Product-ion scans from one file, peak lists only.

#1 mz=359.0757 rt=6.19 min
{"peaks": [[303.050, 100], [328.058, 94], [331.044, 86], [345.059, 63], [346.067, 31], [300.062, 26], [297.039, 15], [287.082, 12], [220.047, 10], [220.026, 8], [313.031, 8], [311.055, 7], [131.039, 7], [127.035, 6], [218.086, 6], [65.973, 6]]}

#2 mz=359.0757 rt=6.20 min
{"peaks": [[303.051, 100], [288.027, 12], [229.051, 11], [269.045, 8], [257.045, 8], [220.040, 7], [275.055, 7], [316.022, 7], [285.040, 6], [154.140, 6], [151.039, 5]]}

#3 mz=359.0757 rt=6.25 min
{"peaks": [[346.067, 100], [328.058, 89], [331.045, 71], [345.061, 46], [129.018, 21], [303.050, 20], [297.038, 10], [149.023, 9], [164.000, 6], [82.896, 5], [95.107, 4], [68.920, 4]]}

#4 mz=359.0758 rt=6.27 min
{"peaks": [[346.068, 100], [328.057, 98], [331.044, 74], [345.060, 56], [303.051, 26], [297.039, 13], [304.259, 9], [268.106, 8], [72.955, 6]]}

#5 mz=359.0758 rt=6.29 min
{"peaks": [[303.050, 100], [217.050, 16], [269.044, 16], [247.060, 13], [243.030, 11], [272.066, 10], [131.945, 9], [288.023, 9], [294.285, 9], [158.194, 8], [101.987, 8]]}

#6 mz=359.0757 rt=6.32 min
{"peaks": [[328.058, 100], [346.068, 99], [331.045, 66], [345.061, 44], [303.047, 16], [297.040, 10], [254.956, 7], [182.955, 7], [220.986, 7], [148.052, 7], [151.105, 7]]}

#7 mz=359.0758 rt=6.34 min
{"peaks": [[328.057, 100], [346.067, 92], [331.044, 84], [345.060, 51], [297.040, 30], [303.051, 28], [304.265, 12], [128.949, 7]]}

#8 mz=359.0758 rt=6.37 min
{"peaks": [[346.068, 100], [328.058, 76], [331.045, 75], [345.062, 43], [303.050, 24], [175.867, 6], [280.880, 6]]}

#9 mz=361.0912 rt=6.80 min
{"peaks": [[303.050, 100], [269.044, 12], [275.055, 11], [288.030, 9], [220.025, 8], [283.060, 8], [270.733, 8], [95.042, 7], [300.061, 7], [222.050, 7], [126.894, 7], [115.070, 6]]}

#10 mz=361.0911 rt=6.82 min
{"peaks": [[303.051, 100], [288.025, 13], [269.041, 12], [220.038, 12], [220.018, 10], [201.057, 9], [184.009, 8]]}
